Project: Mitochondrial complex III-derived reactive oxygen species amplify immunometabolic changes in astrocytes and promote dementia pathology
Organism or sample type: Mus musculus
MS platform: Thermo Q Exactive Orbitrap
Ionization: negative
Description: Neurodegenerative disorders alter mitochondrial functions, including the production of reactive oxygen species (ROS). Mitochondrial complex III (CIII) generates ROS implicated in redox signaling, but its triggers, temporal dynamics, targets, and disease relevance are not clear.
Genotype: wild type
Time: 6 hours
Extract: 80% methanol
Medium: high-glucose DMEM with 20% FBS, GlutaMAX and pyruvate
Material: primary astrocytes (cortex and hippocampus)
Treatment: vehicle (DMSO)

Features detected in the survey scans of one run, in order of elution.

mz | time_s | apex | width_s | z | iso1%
554.123 | 834 | 9.8e4 | 15 | - | -
402.920 | 834 | 9.2e4 | 14 | - | -
304.944 | 834 | 8.9e4 | 18 | - | -
404.885 | 834 | 6.4e4 | 19 | - | -
206.967 | 834 | 6.1e4 | 17 | - | -
500.883 | 834 | 4.4e4 | 15 | - | -
316.890 | 834 | 3.9e4 | 35 | - | -
290.948 | 834 | 3.8e4 | 18 | - | -
261.007 | 835 | 2.4e5 | 20 | - | -
626.125 | 837 | 9.8e4 | 13 | 1 | 26
135.031 | 837 | 5.0e4 | 25 | - | -
134.895 | 838 | 4.0e5 | 66 | - | -
149.009 | 838 | 1.9e5 | 17 | - | -
136.891 | 838 | 1.2e5 | 66 | - | -
118.998 | 838 | 1.1e5 | 18 | - | -
538.109 | 839 | 1.6e5 | 15 | - | -
489.076 | 839 | 6.9e4 | 13 | - | -
130.998 | 839 | 4.1e4 | 24 | - | -
219.562 | 840 | 4.1e5 | 15 | 2 | 18
440.132 | 840 | 3.3e5 | 15 | 1 | 22
236.023 | 840 | 2.3e5 | 14 | - | -
303.083 | 842 | 3.9e5 | 13 | 1 | 11
401.060 | 842 | 1.8e5 | 14 | - | -
356.861 | 842 | 6.5e4 | 27 | - | -
305.959 | 842 | 4.7e4 | 79 | - | -
275.088 | 842 | 4.3e4 | 13 | - | -
232.902 | 842 | 4.0e4 | 56 | - | -
434.851 | 843 | 1.4e5 | 51 | - | -
588.075 | 843 | 1.1e5 | 17 | 1 | 23
285.073 | 843 | 6.9e4 | 13 | - | -
280.909 | 843 | 5.4e4 | 28 | - | -
192.911 | 843 | 5.1e4 | 46 | - | -
135.895 | 843 | 4.8e4 | 65 | - | -
539.112 | 843 | 3.8e4 | 13 | - | -
276.937 | 844 | 2.5e5 | 56 | - | -
165.040 | 844 | 7.5e4 | 22 | - | -
396.895 | 844 | 7.3e4 | 28 | - | -
209.030 | 846 | 1.3e5 | 32 | - | -
156.912 | 846 | 1.1e5 | 15 | - | -
332.890 | 846 | 3.7e4 | 16 | - | -
640.140 | 847 | 1.7e5 | 14 | 1 | 25
210.931 | 847 | 6.5e4 | 23 | - | -
242.007 | 847 | 5.6e4 | 14 | - | -
358.940 | 847 | 3.9e4 | 26 | - | -
196.903 | 847 | 3.8e4 | 56 | - | -
234.914 | 848 | 1.4e5 | 21 | - | -
336.887 | 848 | 1.3e5 | 32 | - | -
298.931 | 848 | 7.3e4 | 31 | - | -
175.946 | 848 | 6.0e4 | 25 | - | -
175.998 | 848 | 5.6e4 | 14 | - | -
200.944 | 848 | 4.7e4 | 56 | - | -
374.914 | 848 | 4.6e4 | 56 | - | -
176.944 | 848 | 4.2e4 | 40 | - | -
278.934 | 848 | 3.9e4 | 54 | - | -
456.833 | 848 | 3.9e4 | 27 | - | -
353.004 | 849 | 4.7e5 | 12 | 1 | 7
238.981 | 849 | 2.9e5 | 75 | - | -
261.073 | 849 | 1.7e5 | 13 | - | -
260.963 | 849 | 9.7e4 | 27 | - | -
298.919 | 849 | 8.4e4 | 30 | - | -
312.891 | 849 | 8.3e4 | 18 | - | -
330.901 | 849 | 8.2e4 | 17 | - | -
260.975 | 849 | 6.9e4 | 30 | - | -
450.981 | 849 | 6.3e4 | 10 | - | -
258.926 | 849 | 4.4e4 | 60 | - | -
269.941 | 849 | 4.1e4 | 22 | - | -
374.847 | 849 | 3.7e4 | 16 | - | -
289.068 | 851 | 4.6e5 | 12 | 1 | 11
252.924 | 851 | 3.0e5 | 21 | - | -
208.934 | 851 | 2.0e5 | 21 | - | -
195.906 | 851 | 1.5e5 | 51 | - | -
271.057 | 851 | 1.2e5 | 12 | - | -
272.883 | 851 | 1.1e5 | 55 | - | -
387.045 | 851 | 7.9e4 | 10 | - | -
410.880 | 851 | 5.2e4 | 30 | - | -
276.895 | 851 | 4.8e4 | 26 | - | -
198.918 | 853 | 1.5e5 | 59 | - | -
247.057 | 855 | 2.4e5 | 12 | - | -
535.084 | 855 | 8.2e4 | 17 | 2 | 41
229.046 | 855 | 6.1e4 | 12 | - | -
457.050 | 855 | 5.9e4 | 8 | - | -
228.921 | 855 | 5.9e4 | 12 | - | -
139.040 | 855 | 5.0e4 | 17 | - | -
264.951 | 856 | 2.1e5 | 9 | - | -
322.930 | 856 | 1.7e5 | 10 | - | -
352.968 | 856 | 1.1e5 | 12 | - | -
186.965 | 856 | 8.7e4 | 13 | - | -
156.936 | 856 | 4.6e4 | 12 | - | -
96.973 | 856 | 4.0e4 | 12 | - | -
286.934 | 856 | 3.7e4 | 8 | - | -
88.988 | 857 | 4.2e5 | 15 | - | -
387.034 | 857 | 9.0e4 | 8 | - | -
436.963 | 857 | 8.4e4 | 23 | - | -
348.902 | 857 | 6.8e4 | 8 | - | -
263.958 | 857 | 4.4e4 | 10 | - | -
384.886 | 857 | 3.9e4 | 15 | - | -
166.967 | 857 | 3.9e4 | 8 | - | -
288.950 | 857 | 3.7e4 | 10 | - | -
254.904 | 860 | 2.8e5 | 24 | - | -
270.925 | 860 | 1.9e5 | 25 | - | -
314.893 | 860 | 1.6e5 | 65 | - | -
272.914 | 860 | 1.5e5 | 25 | - | -
336.877 | 860 | 6.2e4 | 14 | - | -
434.841 | 860 | 3.7e4 | 6 | - | -
300.951 | 861 | 1.6e5 | 14 | 2 | 25
148.964 | 861 | 1.2e5 | 14 | - | -
412.860 | 861 | 8.1e4 | 8 | - | -
394.924 | 861 | 8.0e4 | 10 | - | -
586.933 | 861 | 6.4e4 | 22 | - | -
246.941 | 861 | 5.9e4 | 9 | - | -
438.958 | 861 | 4.0e4 | 24 | - | -
404.043 | 861 | 3.8e4 | 24 | - | -
246.932 | 862 | 6.4e4 | 13 | - | -
138.980 | 862 | 4.9e4 | 17 | - | -
298.909 | 862 | 4.0e4 | 27 | - | -
306.899 | 862 | 3.8e4 | 10 | - | -
324.909 | 864 | 2.0e5 | 13 | - | -
342.919 | 864 | 6.7e4 | 13 | - | -
267.900 | 864 | 6.6e4 | 11 | - | -
294.862 | 864 | 5.2e4 | 19 | - | -
286.924 | 864 | 4.9e4 | 9 | - | -
722.860 | 864 | 4.5e4 | 10 | - | -
96.955 | 864 | 3.7e4 | 15 | - | -
111.020 | 865 | 2.9e5 | 414 | - | -
442.017 | 865 | 1.4e5 | 18 | - | -
276.927 | 865 | 9.9e4 | 25 | - | -
96.957 | 865 | 7.9e4 | 5 | - | -
178.922 | 865 | 7.3e4 | 13 | - | -
274.964 | 865 | 6.4e4 | 16 | - | -
194.997 | 865 | 4.2e4 | 8 | - | -
386.095 | 866 | 8.8e4 | 15 | 2 | 33
194.855 | 866 | 6.8e4 | 9 | - | -
270.948 | 866 | 5.2e4 | 11 | - | -
624.887 | 866 | 5.2e4 | 23 | - | -
253.462 | 866 | 4.2e4 | 14 | - | -
252.960 | 867 | 3.3e5 | 15 | - | -
282.970 | 867 | 1.8e5 | 18 | 2 | 23
700.879 | 867 | 1.6e5 | 16 | 1 | 30
118.942 | 867 | 1.2e5 | 20 | - | -
96.963 | 867 | 8.9e4 | 14 | - | -
238.972 | 867 | 8.2e4 | 18 | - | -
96.972 | 867 | 7.1e4 | 10 | - | -
187.025 | 867 | 6.0e4 | 14 | - | -
580.928 | 867 | 4.2e4 | 9 | - | -
338.854 | 867 | 4.0e4 | 9 | - | -
918.798 | 867 | 3.7e4 | 10 | - | -
178.912 | 867 | 3.7e4 | 10 | - | -
402.995 | 869 | 2.9e5 | 15 | 1 | 13
276.842 | 869 | 1.5e5 | 13 | 1 | 14
218.905 | 869 | 1.5e5 | 15 | - | -
254.894 | 869 | 1.4e5 | 13 | - | -
198.927 | 869 | 7.0e4 | 13 | - | -
414.837 | 869 | 5.7e4 | 9 | - | -
798.848 | 869 | 4.4e4 | 10 | - | -
79.957 | 869 | 4.3e4 | 18 | - | -
176.917 | 870 | 4.5e5 | 13 | - | -
602.901 | 870 | 2.5e5 | 16 | 1 | 30
314.875 | 870 | 1.9e5 | 11 | - | -
336.858 | 870 | 1.7e5 | 13 | - | -
314.864 | 870 | 1.7e5 | 10 | 1 | 16
178.950 | 870 | 1.6e5 | 20 | 1 | 16
97.959 | 870 | 1.6e5 | 15 | - | -
412.839 | 870 | 1.1e5 | 9 | - | -
141.019 | 870 | 1.0e5 | 14 | - | -
197.885 | 870 | 1.0e5 | 16 | - | -
232.883 | 870 | 9.2e4 | 15 | - | -
269.950 | 870 | 9.2e4 | 14 | - | -
236.884 | 870 | 6.0e4 | 10 | - | -
123.028 | 870 | 4.9e4 | 19 | - | -
434.822 | 870 | 4.4e4 | 9 | - | -
820.823 | 870 | 4.4e4 | 14 | - | -
299.955 | 870 | 4.4e4 | 16 | - | -
179.046 | 870 | 4.0e4 | 112 | - | -
197.922 | 870 | 3.6e4 | 13 | - | -
259.839 | 871 | 1.5e5 | 11 | - | -
137.003 | 871 | 1.0e5 | 69 | - | -
178.964 | 871 | 6.0e4 | 18 | - | -
253.093 | 871 | 3.8e4 | 258 | - | -
252.915 | 872 | 1.9e5 | 24 | - | -
412.851 | 872 | 1.0e5 | 16 | - | -
276.918 | 872 | 8.0e4 | 14 | - | -
175.937 | 872 | 7.4e4 | 23 | - | -
135.031 | 872 | 5.5e4 | 87 | - | -
218.944 | 874 | 1.1e5 | 23 | - | -
298.953 | 874 | 4.5e4 | 10 | - | -
216.918 | 875 | 3.1e5 | 28 | - | -
336.867 | 875 | 7.5e4 | 24 | - | -
260.953 | 875 | 3.6e4 | 23 | - | -
200.986 | 878 | 2.4e5 | 15 | - | -
359.002 | 878 | 7.5e4 | 11 | - | -
200.961 | 878 | 4.9e4 | 34 | - | -
348.902 | 878 | 4.7e4 | 13 | - | -
238.901 | 878 | 4.6e4 | 14 | - | -
563.967 | 881 | 4.0e5 | 18 | 1 | 22
191.010 | 881 | 3.3e5 | 9 | - | -
601.921 | 881 | 1.2e5 | 18 | - | -
274.472 | 881 | 6.1e4 | 18 | - | -
254.991 | 881 | 5.0e4 | 11 | - | -
115.051 | 881 | 4.5e4 | 260 | - | -
251.469 | 883 | 3.5e5 | 15 | 2 | 17
